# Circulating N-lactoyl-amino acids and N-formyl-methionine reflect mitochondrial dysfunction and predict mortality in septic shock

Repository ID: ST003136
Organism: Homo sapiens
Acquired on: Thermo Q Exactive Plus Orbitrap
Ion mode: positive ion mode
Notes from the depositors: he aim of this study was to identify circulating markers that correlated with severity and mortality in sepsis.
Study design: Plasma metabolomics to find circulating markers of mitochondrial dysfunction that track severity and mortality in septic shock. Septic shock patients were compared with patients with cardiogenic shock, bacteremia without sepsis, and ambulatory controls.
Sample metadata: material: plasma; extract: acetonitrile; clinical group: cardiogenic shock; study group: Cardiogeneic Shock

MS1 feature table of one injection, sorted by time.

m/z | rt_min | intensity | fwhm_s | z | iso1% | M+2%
172.172 | 6.50 | 6.6e4 | 20 | - | - | -
288.004 | 6.50 | 5.7e4 | 11 | - | - | -
372.190 | 6.52 | 1.1e6 | 12 | - | - | -
365.203 | 6.52 | 6.0e5 | 7 | 1 | 14 | -
346.020 | 6.52 | 3.8e5 | 8 | - | - | -
371.223 | 6.52 | 1.2e5 | 6 | - | - | -
185.590 | 6.52 | 1.1e5 | 7 | - | - | -
96.044 | 6.52 | 8.7e4 | 20 | - | - | -
84.044 | 6.54 | 8.9e5 | 23 | - | - | -
298.052 | 6.54 | 7.4e5 | 8 | 1 | 7 | 8
169.061 | 6.54 | 4.3e5 | 12 | - | - | -
364.171 | 6.54 | 4.0e5 | 6 | - | - | -
161.128 | 6.54 | 3.7e5 | 27 | 1 | 10 | -
111.055 | 6.54 | 3.7e5 | 26 | - | - | -
435.016 | 6.54 | 2.9e5 | 8 | 1 | 24 | 12
144.934 | 6.54 | 2.2e5 | 7 | - | - | -
298.101 | 6.54 | 2.1e5 | 7 | - | - | -
213.087 | 6.54 | 1.9e5 | 6 | - | - | -
348.070 | 6.54 | 1.8e5 | 12 | - | - | -
203.103 | 6.54 | 1.8e5 | 16 | - | - | -
456.998 | 6.54 | 1.7e5 | 8 | 1 | 25 | -
106.050 | 6.54 | 1.6e5 | 12 | - | - | -
286.104 | 6.54 | 1.5e5 | 8 | - | - | -
320.035 | 6.54 | 1.5e5 | 8 | - | - | -
371.186 | 6.54 | 1.5e5 | 12 | - | - | -
133.061 | 6.54 | 1.5e5 | 22 | - | - | -
136.062 | 6.54 | 1.3e5 | 19 | - | - | -
279.119 | 6.54 | 1.3e5 | 7 | - | - | -
90.091 | 6.54 | 1.2e5 | 23 | - | - | -
337.153 | 6.54 | 1.2e5 | 12 | - | - | -
497.094 | 6.54 | 9.2e4 | 5 | - | - | -
617.780 | 6.54 | 8.5e4 | 6 | - | - | -
258.110 | 6.54 | 8.2e4 | 10 | - | - | -
116.107 | 6.54 | 8.1e4 | 20 | - | - | -
133.074 | 6.54 | 7.8e4 | 16 | - | - | -
204.087 | 6.54 | 7.5e4 | 7 | - | - | -
143.938 | 6.54 | 6.2e4 | 5 | - | - | -
252.108 | 6.54 | 6.0e4 | 6 | - | - | -
214.090 | 6.54 | 5.9e4 | 12 | - | - | -
122.060 | 6.54 | 5.6e4 | 12 | - | - | -
205.118 | 6.56 | 1.2e6 | 22 | 1 | 10 | -
137.983 | 6.56 | 8.7e5 | 6 | - | - | -
382.837 | 6.56 | 8.0e5 | 8 | - | - | -
191.102 | 6.56 | 7.1e5 | 19 | - | - | -
102.055 | 6.56 | 4.8e5 | 8 | - | - | -
183.965 | 6.56 | 4.7e5 | 7 | - | - | -
278.862 | 6.56 | 4.2e5 | 8 | - | - | -
133.028 | 6.56 | 4.0e5 | 5 | - | - | -
257.932 | 6.56 | 3.9e5 | 6 | - | - | -
274.092 | 6.56 | 3.9e5 | 7 | 1 | 25 | -
157.061 | 6.56 | 3.8e5 | 20 | 1 | 8 | -
292.102 | 6.56 | 3.5e5 | 6 | - | - | -
148.060 | 6.56 | 3.2e5 | 12 | - | - | -
158.912 | 6.56 | 3.0e5 | 8 | - | - | -
307.113 | 6.56 | 3.0e5 | 6 | 1 | 16 | -
309.129 | 6.56 | 2.9e5 | 10 | 1 | 18 | 28
240.906 | 6.56 | 2.9e5 | 7 | - | - | -
238.092 | 6.56 | 2.8e5 | 7 | - | - | -
502.786 | 6.56 | 2.6e5 | 7 | - | - | -
135.096 | 6.56 | 2.3e5 | 18 | - | - | -
264.884 | 6.56 | 2.1e5 | 8 | - | - | -
454.155 | 6.56 | 2.1e5 | 5 | - | - | -
413.034 | 6.56 | 1.9e5 | 7 | 1 | 26 | -
152.071 | 6.56 | 1.9e5 | 87 | - | - | -
252.977 | 6.56 | 1.8e5 | 5 | - | - | -
656.200 | 6.56 | 1.8e5 | 6 | - | - | -
72.081 | 6.56 | 1.4e5 | 56 | - | - | -
377.881 | 6.56 | 1.4e5 | 6 | - | - | -
305.145 | 6.56 | 1.4e5 | 7 | - | - | -
497.830 | 6.56 | 1.2e5 | 6 | - | - | -
192.050 | 6.56 | 1.2e5 | 7 | - | - | -
292.114 | 6.56 | 1.1e5 | 6 | - | - | -
372.926 | 6.56 | 1.0e5 | 5 | - | - | -
384.832 | 6.56 | 1.0e5 | 7 | - | - | -
149.056 | 6.56 | 9.4e4 | 11 | - | - | -
91.054 | 6.56 | 8.9e4 | 25 | - | - | -
492.875 | 6.56 | 8.5e4 | 5 | - | - | -
612.825 | 6.56 | 7.7e4 | 6 | - | - | -
85.040 | 6.56 | 7.3e4 | 20 | - | - | -
607.868 | 6.56 | 7.2e4 | 5 | - | - | -
235.951 | 6.56 | 7.0e4 | 5 | - | - | -
179.010 | 6.56 | 6.9e4 | 5 | - | - | -
260.074 | 6.56 | 6.7e4 | 8 | - | - | -
776.150 | 6.56 | 6.6e4 | 6 | - | - | -
126.055 | 6.56 | 6.6e4 | 18 | - | - | -
146.980 | 6.56 | 6.1e4 | 8 | - | - | -
175.082 | 6.56 | 5.9e4 | 11 | - | - | -
280.858 | 6.56 | 5.9e4 | 6 | - | - | -
634.218 | 6.56 | 5.7e4 | 5 | - | - | -
235.020 | 6.56 | 5.6e4 | 7 | - | - | -
171.076 | 6.58 | 4.0e5 | 22 | - | - | -
317.056 | 6.58 | 2.8e5 | 22 | - | - | -
398.811 | 6.58 | 2.0e5 | 8 | - | - | -
622.735 | 6.58 | 1.3e5 | 6 | - | - | -
144.982 | 6.58 | 1.3e5 | 10 | - | - | -
278.098 | 6.58 | 1.0e5 | 6 | 1 | 28 | -
518.760 | 6.58 | 9.3e4 | 6 | - | - | -
172.071 | 6.58 | 9.3e4 | 22 | - | - | -
146.081 | 6.58 | 8.7e4 | 20 | - | - | -
115.050 | 6.58 | 7.7e4 | 18 | - | - | -
142.061 | 6.58 | 6.1e4 | 14 | - | - | -
98.060 | 6.58 | 6.0e4 | 12 | - | - | -
219.097 | 6.58 | 5.7e4 | 8 | - | - | -
284.870 | 6.60 | 4.0e5 | 8 | - | - | -
310.113 | 6.60 | 2.7e5 | 6 | - | - | -
404.818 | 6.60 | 1.8e5 | 8 | - | - | -
262.176 | 6.60 | 1.6e5 | 7 | - | - | -
336.140 | 6.60 | 7.5e4 | 6 | - | - | -
128.107 | 6.60 | 6.8e4 | 19 | - | - | -
116.071 | 6.62 | 1.0e6 | 9 | - | - | -
128.953 | 6.62 | 8.3e5 | 5 | - | - | -
114.066 | 6.62 | 7.3e5 | 18 | - | - | -
88.076 | 6.62 | 5.9e5 | 27 | - | - | -
122.081 | 6.62 | 4.3e5 | 20 | - | - | -
75.055 | 6.62 | 2.6e5 | 20 | - | - | -
90.055 | 6.62 | 1.6e5 | 22 | - | - | -
231.097 | 6.62 | 1.5e5 | 10 | - | - | -
120.066 | 6.62 | 1.5e5 | 20 | - | - | -
350.156 | 6.62 | 1.4e5 | 4 | - | - | -
221.077 | 6.62 | 1.0e5 | 6 | - | - | -
300.844 | 6.62 | 9.3e4 | 8 | - | - | -
374.129 | 6.62 | 7.6e4 | 6 | - | - | -
322.825 | 6.62 | 7.5e4 | 6 | - | - | -
365.174 | 6.64 | 9.2e5 | 6 | 1 | 17 | -
80.049 | 6.64 | 4.4e5 | 14 | - | - | -
118.123 | 6.64 | 3.5e5 | 39 | - | - | -
255.145 | 6.64 | 2.4e5 | 4 | - | - | -
162.076 | 6.64 | 2.3e5 | 14 | - | - | -
407.213 | 6.64 | 2.1e5 | 5 | - | - | -
97.040 | 6.64 | 1.7e5 | 106 | - | - | -
198.089 | 6.64 | 1.5e5 | 6 | - | - | -
271.104 | 6.64 | 1.4e5 | 5 | - | - | -
262.104 | 6.64 | 1.4e5 | 5 | - | - | -
96.068 | 6.64 | 1.1e5 | 4 | - | - | -
375.187 | 6.64 | 1.1e5 | 10 | - | - | -
758.569 | 6.64 | 1.0e5 | 11 | 1 | 52 | -
302.135 | 6.64 | 9.6e4 | 5 | - | - | -
287.172 | 6.64 | 9.6e4 | 4 | - | - | -
393.161 | 6.64 | 8.0e4 | 5 | - | - | -
182.081 | 6.64 | 5.9e4 | 20 | - | - | -
159.076 | 6.66 | 1.3e6 | 5 | - | - | -
351.159 | 6.66 | 1.1e6 | 5 | - | - | -
143.081 | 6.66 | 6.7e5 | 4 | - | - | -
607.157 | 6.66 | 3.4e5 | 5 | - | - | -
101.071 | 6.66 | 2.1e5 | 61 | - | - | -
127.050 | 6.66 | 2.0e5 | 18 | - | - | -
293.042 | 6.66 | 1.9e5 | 6 | - | - | -
132.085 | 6.66 | 1.6e5 | 5 | - | - | -
130.069 | 6.66 | 1.0e5 | 6 | - | - | -
293.155 | 6.68 | 5.1e5 | 14 | - | - | -
75.947 | 6.68 | 4.0e5 | 10 | - | - | -
78.768 | 6.68 | 2.5e5 | 15 | - | - | -
145.097 | 6.68 | 2.4e5 | 5 | - | - | -
217.082 | 6.68 | 2.1e5 | 22 | - | - | -
236.089 | 6.68 | 1.7e5 | 12 | - | - | -
124.037 | 6.68 | 1.6e5 | 16 | - | - | -
721.102 | 6.68 | 1.5e5 | 7 | - | - | -
99.092 | 6.68 | 1.0e5 | 12 | - | - | -
915.226 | 6.70 | 1.2e6 | 6 | 1 | 33 | -
88.038 | 6.70 | 8.6e5 | 5 | - | - | -
124.039 | 6.70 | 1.0e5 | 5 | - | - | -
139.050 | 6.70 | 8.1e4 | 13 | - | - | -
114.055 | 6.71 | 1.1e6 | 7 | - | - | -
88.039 | 6.71 | 7.8e5 | 7 | - | - | -
287.055 | 6.71 | 7.1e5 | 7 | - | - | -
175.031 | 6.71 | 5.4e5 | 3 | - | - | -
627.128 | 6.71 | 4.7e5 | 6 | - | - | -
146.044 | 6.71 | 4.3e5 | 7 | - | - | -
676.046 | 6.71 | 2.2e5 | 7 | - | - | -
141.066 | 6.71 | 1.6e5 | 39 | - | - | -
101.047 | 6.71 | 1.5e5 | 7 | - | - | -
70.065 | 6.71 | 1.4e5 | 19 | - | - | -
176.055 | 6.71 | 1.4e5 | 9 | - | - | -
86.060 | 6.73 | 8.9e5 | 8 | - | - | -
645.118 | 6.73 | 8.2e5 | 13 | - | - | -
73.273 | 6.73 | 7.5e5 | 8 | - | - | -
991.120 | 6.73 | 6.4e5 | 7 | 1 | 33 | -
349.055 | 6.73 | 6.3e5 | 6 | - | - | -
166.026 | 6.73 | 6.1e5 | 6 | - | - | -
73.452 | 6.73 | 5.7e5 | 6 | - | - | -
665.074 | 6.73 | 5.6e5 | 5 | - | - | -
328.081 | 6.73 | 5.1e5 | 6 | - | - | -
331.547 | 6.73 | 5.1e5 | 3 | - | - | -
349.017 | 6.73 | 3.7e5 | 24 | - | - | -
339.035 | 6.73 | 3.5e5 | 9 | - | - | -
429.011 | 6.73 | 3.4e5 | 9 | - | - | -
307.113 | 6.73 | 2.8e5 | 7 | - | - | -
77.800 | 6.73 | 2.7e5 | 7 | - | - | -
82.759 | 6.73 | 2.7e5 | 7 | - | - | -
134.045 | 6.73 | 2.2e5 | 19 | - | - | -
498.059 | 6.73 | 2.1e5 | 5 | - | - | -
85.076 | 6.73 | 1.7e5 | 14 | - | - | -
140.001 | 6.73 | 1.6e5 | 6 | - | - | -
73.524 | 6.73 | 1.6e5 | 8 | - | - | -
75.945 | 6.73 | 1.4e5 | 9 | - | - | -
351.013 | 6.73 | 1.3e5 | 24 | - | - | -
153.066 | 6.73 | 1.3e5 | 84 | - | - | -
125.986 | 6.73 | 1.2e5 | 6 | - | - | -
371.075 | 6.75 | 9.0e5 | 7 | - | - | -
293.066 | 6.75 | 7.9e5 | 10 | - | - | -
